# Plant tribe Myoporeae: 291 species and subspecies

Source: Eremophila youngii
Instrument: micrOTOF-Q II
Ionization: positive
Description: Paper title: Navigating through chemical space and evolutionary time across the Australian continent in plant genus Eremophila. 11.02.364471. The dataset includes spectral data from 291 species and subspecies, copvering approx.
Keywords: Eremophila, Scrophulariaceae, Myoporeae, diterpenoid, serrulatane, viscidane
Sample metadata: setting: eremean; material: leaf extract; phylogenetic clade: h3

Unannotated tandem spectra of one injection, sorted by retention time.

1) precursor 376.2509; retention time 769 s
mz,intensity
149.1349,134
209.1319,562
210.1321,164
218.1247,237
265.1981,78
292.2035,693
293.1865,752
294.1858,268
295.1989,87
302.1927,999
302.2592,114
303.1919,240
358.2567,173
359.2470,106

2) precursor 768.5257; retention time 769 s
mz,intensity
376.2592,999
376.3111,281
376.4472,68
377.2621,214
377.3110,142
389.2114,51
393.2860,913
394.2896,279
395.7553,57

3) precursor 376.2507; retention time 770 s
mz,intensity
84.0818,83
108.0531,72
125.0816,71
208.1444,87
209.1285,366
210.1414,79
218.1300,246
219.1179,79
275.1865,147
292.2038,884
293.1872,999
294.1885,168
302.1871,999
303.1805,235
343.2247,71
358.2435,293
359.2564,81

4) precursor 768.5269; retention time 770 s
mz,intensity
375.2608,25
376.2602,999
377.0303,25
377.2633,166
378.2670,45
378.3184,21
393.2867,683
393.4443,24
394.2841,323
395.3489,25

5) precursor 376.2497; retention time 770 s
mz,intensity
126.0514,68
208.1410,60
209.1273,440
210.1243,65
218.1316,68
274.2070,38
275.1764,82
292.2034,643
293.1880,547
294.1985,127
302.1865,999
303.1911,201
303.2440,43
358.2493,194
359.2519,66

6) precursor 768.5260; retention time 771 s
mz,intensity
376.2605,999
377.2619,232
378.2661,38
393.2863,773
394.2840,258
395.2922,25

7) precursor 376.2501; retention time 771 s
mz,intensity
126.0553,76
208.1418,59
209.1328,362
210.1336,81
218.1292,118
219.1221,47
275.1715,177
292.2023,722
293.1906,761
294.1866,178
302.1873,999
303.1887,245
358.2493,183
359.2511,85

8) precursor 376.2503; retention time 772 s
mz,intensity
126.0563,89
208.1385,51
209.1285,414
210.1153,81
218.1279,74
219.1181,63
274.1974,42
275.1754,151
276.1896,50
292.2009,813
293.1909,490
294.1858,88
302.1868,999
303.1886,206
358.2463,161

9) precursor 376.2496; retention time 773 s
mz,intensity
57.0698,41
126.0516,48
208.1423,78
209.1284,394
210.1235,40
218.1307,112
219.1255,48
275.1784,86
292.2036,500
293.1880,704
294.1875,105
302.1876,999
303.1897,132
358.2505,146

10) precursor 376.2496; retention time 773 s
mz,intensity
208.1448,94
209.1289,481
210.1240,61
218.1270,93
219.1149,59
275.1803,106
276.1801,41
292.2020,549
293.1924,645
294.1955,122
302.1869,999
303.1900,218
358.2510,209

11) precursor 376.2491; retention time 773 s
mz,intensity
125.0692,94
208.1423,64
208.1740,51
209.1272,471
210.1199,67
218.1287,79
219.1164,59
275.1796,126
276.1801,64
292.1996,857
293.1893,654
294.1891,202
295.1883,50
302.1861,999
303.1891,181
304.1896,45
358.2529,204
359.2789,43

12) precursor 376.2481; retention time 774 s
mz,intensity
126.0543,39
208.1419,58
209.1323,389
210.1196,56
218.1280,66
219.1111,76
274.1969,51
275.1752,148
292.2016,612
293.1868,734
294.1899,84
302.1895,999
303.1886,237
358.2453,198
358.3053,73
359.2527,59

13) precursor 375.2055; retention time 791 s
mz,intensity
81.0693,288
83.0546,335
95.0497,999
191.1394,263
209.1239,422
275.1702,283
287.1958,258
292.2015,767
293.1798,505
302.1812,999

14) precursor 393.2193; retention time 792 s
mz,intensity
81.0680,46
83.0788,46
95.0511,114
119.0872,54
133.0986,159
135.1166,58
173.1363,46
175.1522,149
179.1332,51
191.1434,206
192.1435,52
201.1271,168
209.1537,55
219.1408,178
229.1480,54
237.1451,61
251.1663,60
255.1711,71
269.1779,47
293.1805,52
297.1728,156
299.1764,43
315.1891,44
354.8066,49
376.2613,999
376.3780,60
377.2635,245
378.2641,52

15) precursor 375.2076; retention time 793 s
mz,intensity
67.0515,152
83.0481,462
95.0495,999
95.0857,126
96.0513,86
113.0950,151
121.1031,81
123.1179,72
133.1080,107
135.0841,63
145.0998,81
173.1387,116
175.0696,86
175.1511,107
177.1235,131
191.1460,113
193.1592,82
201.1274,415
202.1295,106
203.1358,81
219.1370,100
269.1905,111
287.2079,62
293.1834,79
302.1908,69
302.2417,63
315.1982,287
333.2092,105

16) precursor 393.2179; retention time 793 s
mz,intensity
83.0468,80
95.0508,144
113.0923,66
119.0869,53
121.1017,57
133.1013,209
137.0540,53
141.0543,53
163.0834,74
175.1505,159
177.1704,55
191.1441,429
193.1591,64
201.1307,282
203.1925,51
209.1588,82
219.1399,335
220.1500,59
237.1499,67
251.1576,71
255.1607,139
297.1686,200
298.1692,114
316.1958,70
376.2603,999
377.2592,325
377.3198,82
378.2573,63

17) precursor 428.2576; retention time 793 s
mz,intensity
95.0510,517
95.0839,144
113.0976,546
133.1021,205
147.1151,105
151.0732,93
173.1334,138
175.1519,280
176.1573,91
191.1429,500
201.1280,999
202.1345,123
209.1527,99
219.1389,356
231.1375,97
237.1471,376
241.1922,96
245.1540,113
251.1675,185
255.1603,125
269.1901,206
279.1703,95
297.1751,642
298.1710,108
315.1941,342
333.2071,226
357.2085,96
375.2182,474

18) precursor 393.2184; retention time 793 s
mz,intensity
95.0497,374
95.0870,91
113.0934,97
119.0833,117
121.1017,75
133.1021,198
135.1153,53
145.1005,54
173.1290,80
175.1493,185
191.1444,506
192.1474,56
201.1273,426
202.1330,79
209.1505,94
219.1417,399
220.1413,75
231.1636,51
237.1523,72
241.1926,51
251.1640,87
255.1618,74
297.1678,243
315.2019,75
316.2023,56
333.1948,52
376.2586,999
377.2607,273

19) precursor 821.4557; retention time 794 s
mz,intensity
113.0951,147
114.1019,46
175.1483,105
177.1680,44
201.1304,60
203.1559,40
219.1628,50
231.1404,56
236.1838,39
237.1458,54
255.1563,38
272.2430,36
297.1747,417
298.1728,82
309.1708,199
315.1970,302
316.1872,53
323.1844,48
333.2076,229
357.2068,157
358.2145,58
375.2169,999
376.2180,275
377.2249,47
393.2285,341
394.2401,61
411.2417,48
411.2922,45

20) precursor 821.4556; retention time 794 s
mz,intensity
113.0961,178
175.1430,67
201.1289,108
203.1378,41
205.1614,42
219.1421,38
221.1673,37
235.1772,38
237.1560,43
249.1504,38
251.1611,62
255.1654,41
281.1796,63
297.1733,437
298.1814,78
309.1685,207
315.1941,259
316.1999,55
323.1803,63
333.2075,260
334.2083,87
357.2073,142
375.2171,999
376.2187,229
377.2474,42
393.2310,404
394.2275,99
411.2318,55

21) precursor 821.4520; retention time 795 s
mz,intensity
113.0959,176
175.1472,138
201.1316,79
205.1587,39
231.1400,39
237.1597,33
251.1680,59
255.1613,92
265.2104,35
269.2045,33
287.1890,63
297.1759,450
298.1707,126
305.2113,38
309.1685,308
310.1697,57
315.1902,308
316.2011,85
323.1885,112
333.2096,265
334.2184,48
357.2081,215
375.2171,999
376.2212,217
377.2521,37
393.2260,587
394.2295,147
411.2418,78

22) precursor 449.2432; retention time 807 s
mz,intensity
67.0546,47
107.0880,59
133.1102,56
135.1150,43
147.0456,435
148.0505,107
163.0427,62
165.0599,199
231.1717,43
249.1834,999
250.1830,190
251.2021,43
267.1898,157
268.1985,45
376.2690,50

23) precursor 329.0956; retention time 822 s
mz,intensity
67.0543,274
125.0960,245
313.0650,999
314.0815,881

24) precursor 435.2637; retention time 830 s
mz,intensity
69.0702,95
79.0589,57
81.0695,91
83.0847,147
87.0869,81
95.0850,138
97.1009,219
111.1198,112
119.0497,76
121.1032,132
123.1172,77
125.0926,66
135.1223,105
137.1290,69
137.1766,67
147.0438,999
147.1150,98
148.0439,150
151.1186,98
151.1519,112
161.1406,79
165.0531,793
166.0539,155
166.0809,89
217.1949,243
218.2071,57
235.2110,155
253.2146,166

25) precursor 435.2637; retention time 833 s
mz,intensity
69.0687,133
81.0712,83
83.0845,234
97.1017,170
109.1017,117
111.1164,152
119.0550,119
121.1009,155
123.1144,68
135.1165,153
137.0999,87
137.1317,78
147.0444,999
147.1144,92
148.0466,81
149.1388,72
151.1493,72
153.1279,102
161.1368,72
165.0546,763
165.1289,107
166.0592,97
169.1219,75
193.1890,76
217.1949,160
235.2066,237
253.2115,223
271.2252,70

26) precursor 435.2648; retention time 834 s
mz,intensity
69.0710,138
81.0696,104
83.0881,125
95.0839,189
97.1019,212
109.1017,105
111.1179,150
119.0487,74
121.1028,169
125.1318,70
133.1030,94
135.1198,104
139.1104,81
147.0456,999
147.1149,108
148.0515,132
151.1141,95
153.1278,205
161.1292,69
165.0558,849
165.1288,96
166.0588,121
175.1492,63
217.1956,370
235.2074,290
236.2133,63
253.2203,202
254.2160,86

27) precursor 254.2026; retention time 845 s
mz,intensity
67.0522,58
69.0265,53
69.0685,103
71.0482,503
79.0504,57
81.0702,103
89.0603,999
90.0606,56
93.0706,227
97.0706,66
97.0961,52
105.0704,86
107.0885,256
107.1215,75
109.1084,52
110.1249,50
119.0834,74
121.1054,191
133.1018,125
135.0770,95
145.0989,64
147.1152,231
149.1319,315
150.1376,102
153.0942,97
159.1161,64
191.2385,50
219.1699,52

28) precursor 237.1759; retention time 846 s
mz,intensity
71.0496,265
77.0353,54
81.0706,247
83.0832,53
89.0594,999
90.0592,75
91.0549,81
93.0706,267
94.0723,68
95.0846,207
97.0636,136
105.0693,200
107.0848,317
109.1002,115
111.0893,62
119.0846,161
121.1001,202
125.0966,64
133.1025,160
135.0818,109
135.1171,120
145.0946,87
147.1151,121
147.1494,61
149.1328,259
153.0945,112
159.1136,93
161.1262,57

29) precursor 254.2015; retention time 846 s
mz,intensity
71.0483,322
79.0555,39
81.0677,37
89.0598,999
90.0634,43
93.0698,169
95.0904,42
97.0674,47
105.0668,50
107.0864,130
108.0860,33
109.1055,75
111.0828,43
119.0828,51
121.0974,70
133.1082,77
135.0857,86
137.0881,29
147.1187,160
149.1325,362
150.1331,48
153.0901,62
154.0891,45
219.1610,33

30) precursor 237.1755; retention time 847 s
mz,intensity
69.0670,93
71.0491,280
77.0394,52
79.0528,39
81.0675,172
89.0593,999
91.0546,66
93.0698,300
94.0735,41
95.0854,103
105.0706,88
107.0848,329
109.0994,86
119.0923,67
121.1007,243
123.1174,49
125.0561,43
125.0944,62
133.1012,125
135.0791,63
135.1190,79
137.1008,48
146.1030,50
147.1169,115
149.1325,237
150.1353,92
153.1006,49
159.1140,46
